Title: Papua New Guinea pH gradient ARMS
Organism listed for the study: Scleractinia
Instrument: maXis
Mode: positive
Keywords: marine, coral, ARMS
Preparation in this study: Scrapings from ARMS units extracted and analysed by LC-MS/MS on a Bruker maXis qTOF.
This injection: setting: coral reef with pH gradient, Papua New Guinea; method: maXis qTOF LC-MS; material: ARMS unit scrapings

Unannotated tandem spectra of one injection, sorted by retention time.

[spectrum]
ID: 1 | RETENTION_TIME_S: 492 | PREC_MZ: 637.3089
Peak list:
147.1219 (2062)
220.1376 (2307)
226.9463 (7939)
303.9462 (2031)
309.2081 (1754)
363.2203 (4185)
393.0845 (3293)
393.1683 (2123)
394.0922 (1908)
399.2372 (1908)
525.1744 (1877)
552.2731 (3354)
581.2410 (10000)
582.2526 (3938)

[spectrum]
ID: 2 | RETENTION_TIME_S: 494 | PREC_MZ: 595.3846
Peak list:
131.0853 (1401)
157.0959 (1538)
179.0622 (1428)
186.1348 (1868)
200.9471 (1566)
223.0916 (1428)
235.1314 (1318)
236.1273 (1318)
260.9311 (1538)
337.2725 (1593)
444.4008 (1566)
467.3195 (1621)
513.3062 (1841)
595.3783 (10000)

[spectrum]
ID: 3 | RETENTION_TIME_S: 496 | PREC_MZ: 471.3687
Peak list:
158.9598 (8848)
162.9161 (8685)
173.0784 (10000)
189.1172 (5735)
200.9492 (9012)
232.0562 (6393)
232.1714 (5409)
273.1031 (7047)
273.9194 (9502)
319.1953 (8031)
325.1861 (6062)
399.1661 (7704)
402.3175 (7047)
415.1768 (6226)

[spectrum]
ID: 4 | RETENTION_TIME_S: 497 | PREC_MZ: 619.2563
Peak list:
195.9376 (1255)
262.9247 (1299)
515.2421 (1472)
543.2031 (5845)
544.2015 (2035)
545.2133 (3875)
546.2161 (2164)
559.2313 (1342)
560.2469 (1472)
561.2565 (1212)
577.2443 (1212)
617.2346 (5649)
617.4521 (1212)
619.2554 (10000)

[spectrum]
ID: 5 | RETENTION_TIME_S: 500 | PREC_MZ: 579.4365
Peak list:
120.9579 (1198)
200.9515 (1383)
211.1458 (1267)
273.1526 (1360)
301.2096 (10000)
302.2082 (2649)
303.2122 (1337)
305.1450 (1175)
391.1196 (1221)
409.2172 (1475)
425.3073 (1360)
452.2265 (1245)
509.2296 (1290)
577.2452 (1221)

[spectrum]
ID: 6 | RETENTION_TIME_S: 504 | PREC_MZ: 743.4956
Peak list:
200.9621 (1428)
226.9524 (1453)
298.8921 (1256)
336.9307 (1305)
353.1467 (1232)
393.2050 (1207)
401.2531 (1207)
410.2812 (1182)
453.1586 (1428)
544.8727 (1281)
549.3789 (1404)
610.1501 (1453)
685.2429 (1281)
743.4930 (10000)

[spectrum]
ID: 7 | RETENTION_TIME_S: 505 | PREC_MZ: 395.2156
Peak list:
113.9787 (1273)
175.1163 (1425)
182.1140 (1818)
199.1463 (1091)
246.2214 (1121)
267.1469 (1212)
292.1689 (1030)
319.2560 (1091)
324.2432 (1970)
327.2299 (10000)
328.2343 (1545)
355.2627 (1302)
393.2037 (2969)
395.2159 (1606)

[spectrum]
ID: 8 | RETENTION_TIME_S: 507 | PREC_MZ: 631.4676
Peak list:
158.9683 (443)
226.9455 (1032)
305.2385 (484)
327.2258 (10000)
328.2298 (2089)
341.2204 (435)
412.1974 (460)
443.2980 (484)
486.2571 (443)
494.0162 (484)
495.0740 (516)
500.2107 (556)
547.3037 (443)
611.4915 (452)

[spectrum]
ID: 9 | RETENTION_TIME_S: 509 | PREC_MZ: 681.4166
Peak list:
158.9620 (2849)
200.9510 (1501)
207.0815 (1247)
217.0947 (1196)
226.9490 (2163)
289.1312 (1196)
406.8762 (1221)
507.2987 (1323)
509.3160 (1884)
529.3317 (1399)
578.1045 (1119)
606.8190 (1298)
624.1739 (1221)
681.4161 (10000)

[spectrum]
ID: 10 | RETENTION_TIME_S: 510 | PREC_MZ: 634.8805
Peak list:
158.9653 (2690)
226.9517 (10000)
275.1917 (1862)
277.1463 (1586)
277.1832 (2035)
288.9248 (1586)
318.1997 (1965)
340.9698 (1897)
357.2035 (3000)
414.8394 (1724)
482.9309 (1552)
501.8358 (1897)
553.3582 (1759)
570.4070 (1655)

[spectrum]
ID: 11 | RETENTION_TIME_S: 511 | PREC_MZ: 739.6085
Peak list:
123.0368 (969)
226.9466 (898)
262.9112 (1077)
310.9234 (1149)
315.2168 (952)
321.2029 (790)
377.2934 (808)
381.2940 (10000)
382.2985 (2155)
384.3307 (880)
386.2801 (844)
398.8966 (808)
599.1946 (862)
650.2812 (988)

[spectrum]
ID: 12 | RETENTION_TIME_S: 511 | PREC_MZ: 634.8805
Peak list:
158.9588 (1301)
216.9391 (1085)
226.9472 (10000)
294.9379 (1277)
328.0805 (1205)
362.9237 (1903)
363.9110 (1470)
364.2794 (1566)
373.2914 (1205)
384.2019 (1277)
515.2545 (1349)
532.2505 (1277)
570.7963 (1470)
632.5446 (1108)

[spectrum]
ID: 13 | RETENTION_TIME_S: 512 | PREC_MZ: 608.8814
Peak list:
158.9625 (1694)
169.0854 (1440)
184.0717 (2034)
200.9511 (10000)
216.9224 (1440)
227.1980 (1638)
249.1405 (1808)
310.1298 (1526)
315.2204 (1836)
365.3072 (1554)
376.2904 (1582)
487.2808 (1582)
566.0157 (1666)
607.3652 (1582)

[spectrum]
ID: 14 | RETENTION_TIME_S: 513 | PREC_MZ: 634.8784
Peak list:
151.1028 (2075)
158.9616 (1510)
173.0733 (1698)
226.9502 (10000)
278.9126 (1918)
291.2341 (1510)
294.9394 (1666)
306.2028 (2170)
362.9108 (1730)
435.2814 (1666)
435.5305 (1604)
499.1614 (1415)
568.2908 (1510)
633.3582 (1415)

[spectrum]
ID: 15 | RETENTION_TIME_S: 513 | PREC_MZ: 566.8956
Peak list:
126.0513 (2252)
138.0619 (1821)
158.9634 (8545)
175.9602 (1920)
195.1282 (1556)
226.9527 (10000)
292.2235 (2218)
323.1155 (2053)
387.1547 (2053)
425.2092 (1556)
429.1457 (1688)
532.3188 (1490)
551.8585 (1490)
565.1926 (1953)

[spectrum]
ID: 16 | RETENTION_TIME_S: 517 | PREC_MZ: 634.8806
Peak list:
123.1212 (1538)
158.9624 (5322)
200.9539 (1477)
216.9102 (1415)
226.9511 (10000)
239.1402 (1815)
265.1727 (1508)
294.9000 (1384)
314.9005 (2000)
353.2360 (1447)
385.2417 (1354)
411.2043 (1600)
423.2657 (1570)
621.2604 (1384)

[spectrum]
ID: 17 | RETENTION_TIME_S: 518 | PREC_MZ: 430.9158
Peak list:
119.9246 (1292)
124.0281 (1171)
140.9576 (1592)
145.0629 (1771)
158.9598 (10000)
159.9641 (1382)
226.9483 (3423)
292.9174 (1411)
327.2061 (1561)
363.3087 (1231)
385.2336 (1952)
388.2159 (1771)
428.2672 (1952)
428.3152 (3093)

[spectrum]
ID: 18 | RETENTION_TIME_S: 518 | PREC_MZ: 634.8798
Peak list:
158.9611 (2622)
160.9735 (1099)
200.9448 (1311)
226.9500 (10000)
231.1354 (909)
297.0020 (1015)
323.2294 (909)
362.9328 (3171)
363.0432 (1099)
496.3768 (888)
507.2863 (867)
569.2537 (1289)
615.4893 (1248)
619.4556 (1375)

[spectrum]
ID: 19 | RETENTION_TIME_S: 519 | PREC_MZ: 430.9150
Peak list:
90.9758 (1902)
127.0363 (1350)
138.9870 (1626)
158.9622 (10000)
224.9418 (1350)
226.9539 (1166)
233.0342 (1810)
250.9119 (1381)
260.9347 (1074)
311.2841 (1227)
313.2958 (1381)
371.3000 (1626)
376.2867 (1104)
429.3311 (1104)

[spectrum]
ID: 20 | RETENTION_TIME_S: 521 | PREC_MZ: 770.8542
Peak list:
211.2039 (1567)
226.9514 (10000)
226.9823 (1285)
294.9314 (3230)
362.9380 (3167)
394.2357 (1755)
408.3124 (1442)
430.9197 (3135)
443.3662 (1630)
491.1375 (1693)
531.1993 (1254)
531.8922 (1379)
566.8738 (1379)
740.4737 (1567)

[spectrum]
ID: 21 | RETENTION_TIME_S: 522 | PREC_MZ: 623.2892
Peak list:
164.9203 (1223)
216.9317 (1074)
336.9201 (1124)
431.3467 (975)
460.2279 (992)
503.3464 (992)
545.2543 (5391)
573.2538 (1488)
576.2716 (992)
591.2474 (1273)
605.2744 (10000)
606.2813 (2561)
607.2726 (1868)
623.2856 (9668)

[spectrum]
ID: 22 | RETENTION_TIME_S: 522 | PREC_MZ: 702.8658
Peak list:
158.9678 (1882)
174.9472 (787)
196.0721 (911)
226.9506 (10000)
227.9567 (787)
237.1078 (710)
294.9452 (818)
362.9288 (1266)
365.2319 (787)
430.9128 (725)
433.0141 (725)
472.8963 (787)
498.8870 (849)
563.4678 (771)

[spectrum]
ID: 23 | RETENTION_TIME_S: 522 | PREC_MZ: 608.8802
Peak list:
200.9532 (10000)
226.9476 (2437)
244.8965 (1501)
260.9834 (1304)
265.1053 (1615)
265.9713 (1530)
268.9429 (1671)
336.9283 (1954)
384.8405 (1757)
420.2219 (1304)
421.1975 (1416)
527.1345 (1473)
590.3502 (1445)
605.4553 (1530)

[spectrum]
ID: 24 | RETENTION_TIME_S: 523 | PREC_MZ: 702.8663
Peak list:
226.9515 (10000)
270.1288 (1256)
304.9162 (1230)
316.1632 (1361)
360.9011 (1335)
362.9269 (2566)
377.1322 (1597)
404.9095 (1361)
431.9212 (1309)
461.9285 (1230)
618.8879 (1780)
647.2302 (1388)
659.2939 (1414)
660.2999 (1388)

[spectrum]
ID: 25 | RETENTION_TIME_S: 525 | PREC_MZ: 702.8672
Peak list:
158.9622 (1428)
185.0692 (1506)
186.0723 (1324)
226.9494 (10000)
227.9512 (4155)
294.9326 (2494)
355.2171 (1506)
362.9257 (5635)
385.2569 (1870)
411.8822 (1688)
430.9142 (2598)
497.3526 (1377)
514.8718 (1455)
659.2822 (1844)

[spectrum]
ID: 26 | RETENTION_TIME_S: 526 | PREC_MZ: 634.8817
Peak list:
158.9652 (878)
216.9269 (1433)
226.9499 (10000)
227.9484 (896)
277.0974 (896)
288.9256 (986)
294.9407 (860)
326.8896 (789)
444.3634 (1093)
491.8647 (950)
498.8501 (806)
598.3932 (789)
598.9005 (860)
599.3863 (950)

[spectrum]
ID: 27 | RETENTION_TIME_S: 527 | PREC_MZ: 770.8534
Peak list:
226.9480 (10000)
362.9292 (3198)
363.9148 (1470)
410.2283 (1440)
430.9158 (3054)
431.9161 (1527)
467.2123 (1326)
492.2444 (1355)
498.9123 (1412)
566.8824 (1326)
587.3301 (1326)
597.4053 (1355)
632.9123 (1383)
724.3683 (1326)

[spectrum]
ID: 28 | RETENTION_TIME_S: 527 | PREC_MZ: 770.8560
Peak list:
158.9650 (1470)
226.9513 (10000)
227.9615 (1969)
270.9725 (1207)
294.9381 (2205)
358.9705 (1522)
362.9278 (2231)
397.3111 (1260)
411.8903 (1365)
413.2445 (1181)
431.9612 (1102)
458.1620 (1522)
498.9029 (1234)
589.3474 (1497)

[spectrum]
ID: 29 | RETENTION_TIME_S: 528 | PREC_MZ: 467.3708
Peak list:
129.9873 (1125)
158.9622 (1893)
193.1340 (982)
194.9332 (893)
222.1740 (696)
226.9452 (607)
265.0590 (714)
265.2243 (714)
299.0978 (661)
305.0959 (714)
330.2334 (732)
407.3025 (1125)
465.3295 (804)
467.3696 (10000)

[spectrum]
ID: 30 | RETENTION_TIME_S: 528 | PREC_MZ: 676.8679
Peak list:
148.1110 (1648)
200.9505 (6562)
226.9516 (1396)
242.9188 (1537)
249.1088 (1368)
308.2256 (1453)
336.9215 (3547)
341.2460 (1481)
404.9150 (2095)
407.1381 (3574)
407.3347 (1537)
408.1594 (1704)
475.1607 (1843)
675.2667 (10000)

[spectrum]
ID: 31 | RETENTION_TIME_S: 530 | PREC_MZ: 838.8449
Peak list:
158.9713 (1588)
226.9539 (1421)
294.9376 (2759)
295.9300 (1337)
359.2579 (1978)
362.9264 (8159)
430.9118 (10000)
431.0527 (1476)
498.9014 (2201)
499.9181 (1393)
566.8919 (1282)
655.5733 (1476)
704.4431 (1449)
771.5094 (1337)

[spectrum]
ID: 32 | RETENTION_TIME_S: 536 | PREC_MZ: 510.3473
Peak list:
106.9498 (1597)
174.9589 (1626)
200.9543 (1868)
217.1137 (1687)
221.1173 (1777)
226.9499 (3013)
375.8596 (1597)
389.8979 (1566)
437.2242 (1807)
444.3568 (1656)
449.3337 (1476)
451.2215 (2981)
507.4277 (1566)
510.3428 (10000)

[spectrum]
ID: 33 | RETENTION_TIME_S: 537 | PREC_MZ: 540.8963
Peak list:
128.9527 (1742)
135.0043 (1677)
174.9404 (2097)
176.9547 (1968)
200.9492 (10000)
201.9570 (1742)
220.1093 (2064)
226.9528 (4387)
237.1050 (1484)
268.1539 (1807)
279.1895 (1613)
510.3455 (1516)
522.3299 (1613)
538.8052 (2258)

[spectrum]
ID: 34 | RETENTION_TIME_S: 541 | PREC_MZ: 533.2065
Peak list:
123.9376 (1332)
142.9379 (1038)
158.9611 (1106)
194.9310 (1196)
235.1320 (1061)
262.9216 (1760)
298.9232 (1129)
329.2406 (10000)
330.2393 (2190)
371.2621 (1377)
397.2131 (1129)
429.2657 (1151)
531.4059 (1444)
531.4414 (1106)

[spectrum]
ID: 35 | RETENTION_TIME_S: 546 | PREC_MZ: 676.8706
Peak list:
200.9533 (10000)
226.9514 (1693)
264.9260 (1265)
265.9616 (1851)
336.9243 (3950)
393.2758 (970)
403.0878 (993)
404.9194 (925)
446.9003 (1151)
473.3055 (1038)
477.2060 (925)
541.4340 (1241)
544.8478 (1038)
556.8662 (1174)

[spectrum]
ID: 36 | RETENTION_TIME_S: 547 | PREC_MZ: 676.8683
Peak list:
200.9475 (1414)
223.1391 (1466)
336.9295 (7095)
336.9705 (1492)
337.9342 (1466)
338.9191 (1388)
393.2947 (1571)
404.9140 (10000)
406.9170 (2487)
472.9018 (1807)
499.0095 (1361)
518.4003 (1571)
582.9438 (1388)
607.3790 (1439)

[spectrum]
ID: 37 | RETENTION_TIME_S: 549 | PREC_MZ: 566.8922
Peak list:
158.9634 (4153)
159.9656 (720)
161.0549 (735)
200.9539 (930)
226.9502 (10000)
227.9511 (779)
228.9557 (1169)
254.2753 (930)
282.2738 (914)
319.3030 (1019)
328.3278 (704)
336.9375 (870)
362.9193 (1124)
406.8986 (1260)

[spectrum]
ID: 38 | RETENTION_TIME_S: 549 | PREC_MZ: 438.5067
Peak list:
90.9779 (1538)
124.9190 (1367)
144.9317 (1624)
175.1088 (1624)
184.8885 (1624)
216.9200 (1225)
303.1049 (1339)
371.1589 (798)
438.5030 (10000)

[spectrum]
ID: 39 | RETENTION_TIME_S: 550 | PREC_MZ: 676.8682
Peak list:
158.9614 (2227)
200.9519 (3940)
201.9529 (2080)
226.9539 (6094)
336.9275 (10000)
337.0999 (2190)
385.2104 (2300)
401.9391 (2482)
404.9153 (9233)
406.9254 (2153)
446.9051 (2227)
472.8991 (7153)
540.8834 (2263)
675.2973 (3213)

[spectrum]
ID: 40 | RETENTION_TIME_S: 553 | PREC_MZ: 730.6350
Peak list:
207.1273 (422)
226.9492 (1355)
227.9688 (430)
313.0834 (414)
336.2638 (551)
352.1772 (560)
380.9440 (430)
389.0155 (503)
393.2978 (10000)
394.2981 (2312)
395.3035 (1030)
404.9173 (430)
431.2823 (430)
728.8995 (462)

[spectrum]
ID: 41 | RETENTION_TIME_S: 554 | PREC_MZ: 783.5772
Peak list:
226.9476 (1201)
281.1741 (319)
301.1532 (309)
310.9308 (359)
358.2248 (289)
378.9112 (384)
391.2851 (294)
393.2974 (10000)
394.3000 (3589)
395.3086 (409)
413.2667 (7412)
414.2704 (1655)
446.9101 (449)
470.1036 (324)

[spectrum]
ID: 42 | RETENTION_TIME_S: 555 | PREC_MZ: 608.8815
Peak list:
162.9391 (1252)
200.9513 (6973)
216.9224 (1207)
226.9542 (2734)
265.9740 (1777)
294.9325 (1276)
336.9262 (10000)
362.9223 (1731)
392.3054 (1252)
404.9186 (1389)
430.9128 (1594)
472.9040 (1709)
536.1320 (1321)
582.8775 (1252)

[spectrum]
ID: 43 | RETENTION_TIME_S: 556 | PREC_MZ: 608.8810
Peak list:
123.0414 (1401)
181.1562 (1353)
200.9504 (10000)
201.9586 (2463)
202.9837 (1425)
226.9526 (1328)
267.0519 (1328)
273.1125 (1305)
336.9243 (3938)
360.8768 (1715)
393.2899 (1594)
413.2643 (1425)
513.3866 (1281)
522.3313 (1449)

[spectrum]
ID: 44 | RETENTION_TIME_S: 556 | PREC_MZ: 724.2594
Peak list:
226.9507 (1356)
320.8574 (1177)
362.9256 (1503)
393.3140 (915)
405.9015 (931)
521.3206 (1209)
522.3358 (1520)
681.8010 (980)
683.2333 (10000)
683.3297 (1765)
684.2360 (7485)
685.2294 (2354)
686.2365 (3137)
687.2320 (997)

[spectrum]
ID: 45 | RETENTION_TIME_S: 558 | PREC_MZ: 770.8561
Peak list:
158.9658 (737)
184.0715 (914)
218.9259 (1042)
226.9500 (10000)
228.9596 (1010)
294.9448 (1298)
362.9239 (5322)
362.9788 (865)
363.9240 (705)
364.9222 (689)
420.8899 (786)
430.9167 (2581)
565.3384 (769)
635.2925 (721)

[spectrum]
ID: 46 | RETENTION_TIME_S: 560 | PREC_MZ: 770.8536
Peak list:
158.9613 (2759)
226.9497 (10000)
227.9594 (1907)
294.9354 (1675)
362.9269 (6626)
363.9282 (3145)
393.2870 (1289)
394.8831 (1340)
413.2829 (1340)
430.9131 (3118)
599.8542 (1315)
637.2854 (1547)
666.8510 (1289)
767.5053 (1366)

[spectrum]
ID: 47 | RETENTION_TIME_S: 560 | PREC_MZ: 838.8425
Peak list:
226.9493 (10000)
294.9400 (4766)
362.9274 (5679)
393.3048 (2000)
430.9140 (8501)
431.9081 (3147)
432.9124 (2177)
498.8995 (3442)
566.8922 (3000)
566.9436 (2942)
619.3466 (1500)
634.8711 (2206)
702.8474 (1824)
835.8073 (1559)

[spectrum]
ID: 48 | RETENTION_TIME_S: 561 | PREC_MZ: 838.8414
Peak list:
200.9444 (2388)
216.9178 (1116)
226.9462 (2544)
294.9373 (1683)
362.9264 (4561)
363.9294 (2212)
363.9570 (1272)
430.9137 (10000)
431.9216 (1859)
498.8988 (2094)
500.9167 (1428)
566.8968 (1976)
566.9805 (1135)
634.8859 (1311)

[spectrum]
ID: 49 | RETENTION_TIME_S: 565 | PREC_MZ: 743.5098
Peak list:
200.9484 (4172)
226.9503 (4768)
265.9565 (1148)
336.9314 (10000)
354.8874 (1236)
402.9445 (1501)
404.9183 (4260)
407.8935 (1214)
442.9003 (1126)
446.9093 (1302)
491.9176 (1170)
540.8885 (1346)
660.4784 (1170)
743.5110 (4680)

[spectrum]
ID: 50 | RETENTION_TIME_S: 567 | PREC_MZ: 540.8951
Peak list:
92.9760 (894)
135.0039 (1046)
173.0787 (1141)
174.9610 (970)
187.0431 (1027)
200.9515 (10000)
201.9564 (1160)
202.9532 (894)
226.9527 (2605)
235.1318 (1198)
242.9379 (1255)
265.9514 (1141)
294.8661 (950)
464.8327 (1216)

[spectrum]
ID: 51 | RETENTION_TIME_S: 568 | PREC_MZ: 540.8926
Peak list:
90.9781 (1060)
135.0045 (900)
158.9632 (880)
200.1483 (1400)
200.9526 (10000)
201.9544 (2140)
222.9116 (1320)
242.9258 (960)
259.1194 (1040)
265.1449 (1060)
269.9792 (960)
310.9308 (820)
405.1029 (840)
422.8503 (1080)

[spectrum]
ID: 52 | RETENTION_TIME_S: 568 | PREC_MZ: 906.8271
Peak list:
158.9670 (1111)
226.9503 (3794)
362.9286 (3167)
362.9808 (1132)
430.9168 (10000)
431.9156 (1447)
487.3973 (1111)
498.9007 (3081)
502.8969 (1090)
545.4601 (1111)
566.8909 (2852)
575.1078 (1090)
703.9123 (1279)
839.1007 (1090)

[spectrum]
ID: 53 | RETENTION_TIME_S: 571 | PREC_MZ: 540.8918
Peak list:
158.9637 (1229)
190.1879 (948)
197.9814 (1229)
200.9491 (10000)
201.9580 (1293)
202.9576 (1207)
226.9459 (970)
227.8692 (970)
242.9350 (948)
245.0753 (1185)
252.8661 (1035)
310.9263 (1293)
497.2619 (927)
498.3098 (905)

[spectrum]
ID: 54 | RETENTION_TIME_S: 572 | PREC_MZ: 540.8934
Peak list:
106.9517 (841)
129.9874 (991)
158.9625 (660)
164.9269 (1171)
174.9586 (721)
176.9703 (796)
200.9519 (10000)
225.0585 (856)
226.9519 (2072)
242.9413 (691)
243.9446 (751)
268.9470 (706)
379.3898 (646)
498.3052 (751)

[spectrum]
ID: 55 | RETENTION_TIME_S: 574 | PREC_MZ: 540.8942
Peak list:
90.9799 (1755)
129.9840 (2664)
135.0043 (2163)
150.1313 (1849)
158.9640 (3354)
200.9503 (10000)
202.9575 (1755)
226.9538 (4326)
235.1264 (1693)
246.9254 (2289)
282.3275 (2289)
310.9347 (1630)
485.2418 (2007)
539.3366 (1567)

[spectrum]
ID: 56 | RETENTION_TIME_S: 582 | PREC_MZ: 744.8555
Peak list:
159.0356 (1953)
200.9525 (2742)
226.9493 (3293)
269.9326 (1779)
332.9344 (1808)
336.9286 (10000)
339.0339 (1779)
362.9337 (2827)
404.9191 (4314)
405.9875 (1808)
472.8987 (3237)
540.8885 (2186)
566.8827 (3733)
741.5090 (1953)

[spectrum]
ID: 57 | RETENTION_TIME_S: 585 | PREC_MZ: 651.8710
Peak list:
158.9569 (1569)
190.9248 (1729)
200.9507 (2632)
226.9475 (10000)
243.9378 (4680)
264.8936 (1410)
273.1488 (1888)
294.9487 (1862)
311.0024 (1862)
336.9235 (1968)
394.3134 (1543)
446.9213 (1595)
459.7862 (1649)
507.7924 (1516)

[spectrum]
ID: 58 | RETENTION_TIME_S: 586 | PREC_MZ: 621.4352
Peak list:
158.9576 (716)
200.9502 (2128)
216.9246 (527)
226.9503 (1908)
265.1656 (636)
265.9634 (497)
268.9317 (517)
279.8766 (507)
307.2197 (567)
336.9229 (775)
420.8328 (606)
472.9026 (765)
553.4193 (547)
621.4285 (10000)

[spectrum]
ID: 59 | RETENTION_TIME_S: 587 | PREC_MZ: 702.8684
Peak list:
106.9556 (511)
107.9665 (433)
158.9638 (2737)
226.9499 (10000)
227.9579 (433)
270.1970 (464)
294.9365 (1180)
295.9391 (425)
336.9162 (566)
362.9264 (5396)
363.9267 (488)
393.2834 (441)
420.8779 (480)
430.9124 (1354)

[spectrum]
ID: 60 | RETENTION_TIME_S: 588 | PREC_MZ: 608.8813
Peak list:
163.0686 (826)
200.9512 (10000)
201.9550 (992)
226.9510 (3669)
259.0893 (810)
265.9609 (1587)
336.9275 (1785)
337.9200 (843)
361.2294 (843)
362.9414 (1322)
379.9514 (843)
539.4285 (826)
605.4285 (1058)
605.4930 (1025)
